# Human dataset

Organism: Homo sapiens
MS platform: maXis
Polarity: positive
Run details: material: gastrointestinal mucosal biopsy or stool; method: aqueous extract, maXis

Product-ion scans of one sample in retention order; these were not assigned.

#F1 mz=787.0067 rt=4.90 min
big peaks (over 50%): 129.101; 136.075; 260.086; 346.141; 402.162 | mid-size peaks (15 to 50%): 120.080; 186.124; 187.070; 213.084; 240.132; 283.174; 286.103; 329.180; 356.155

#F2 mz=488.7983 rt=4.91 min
big peaks (over 50%): 129.102; 169.133; 183.148; 217.136 | mid-size peaks (15 to 50%): 136.075; 211.143; 245.131; 245.185; 256.165; 267.115; 292.164; 342.237; 391.232 | small peaks (up to 15%): 124.113

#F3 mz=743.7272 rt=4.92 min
big peaks (over 50%): 159.077; 659.345 | mid-size peaks (15 to 50%): 129.103; 131.081; 183.113; 186.123; 201.121; 258.144; 412.217; 416.260; 430.227; 543.311; 602.322; 660.349

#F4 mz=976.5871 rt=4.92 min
big peaks (over 50%): 635.357 | mid-size peaks (15 to 50%): 129.102; 245.132; 292.164; 342.239; 408.195; 536.288; 636.358; 976.588 | small peaks (up to 15%): 136.075; 183.149; 293.169; 391.235; 537.294

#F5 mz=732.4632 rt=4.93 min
big peaks (over 50%): 110.071; 120.081; 129.102; 136.075; 199.107; 213.087; 215.101 | mid-size peaks (15 to 50%): 127.051; 137.077; 158.092; 185.092; 187.105; 216.097; 272.128

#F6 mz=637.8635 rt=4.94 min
big peaks (over 50%): 199.180; 221.126; 227.174 | mid-size peaks (15 to 50%): 110.071; 120.080; 129.101; 136.076; 159.092; 175.117; 200.140; 228.176; 249.120; 298.137; 326.241

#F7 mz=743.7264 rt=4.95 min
big peaks (over 50%): 110.071; 129.102; 186.123 | mid-size peaks (15 to 50%): 120.078; 173.089; 185.087; 187.107; 201.122; 226.152; 232.142; 326.170; 416.261; 543.313; 659.345

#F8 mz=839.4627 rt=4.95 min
big peaks (over 50%): 110.071; 120.080; 129.101; 201.123; 223.155; 229.119; 493.776 | mid-size peaks (15 to 50%): 169.134; 228.134; 249.123; 311.172; 458.255; 494.280; 790.435

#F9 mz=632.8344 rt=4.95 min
big peaks (over 50%): 110.072; 120.080; 129.101; 136.075; 159.091; 183.110; 185.092; 223.156; 237.134; 251.150; 338.184; 575.346 | mid-size peaks (15 to 50%): 171.110; 213.085

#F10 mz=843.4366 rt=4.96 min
big peaks (over 50%): 110.071; 129.102; 201.119; 226.121; 251.146 | mid-size peaks (15 to 50%): 136.076; 155.082; 185.161; 203.100; 216.135; 225.095; 229.113; 272.121; 311.172

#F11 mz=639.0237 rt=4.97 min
big peaks (over 50%): 221.127 | mid-size peaks (15 to 50%): 120.081; 129.101; 136.074; 169.095; 171.113; 175.119; 187.070; 214.120; 222.133; 228.131; 249.123; 475.260 | small peaks (up to 15%): 298.140

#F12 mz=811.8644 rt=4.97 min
big peaks (over 50%): 129.102; 260.087; 539.329 | mid-size peaks (15 to 50%): 136.074; 145.059; 247.072; 283.174; 313.112; 328.183; 331.126; 346.140; 402.159; 442.275; 702.389
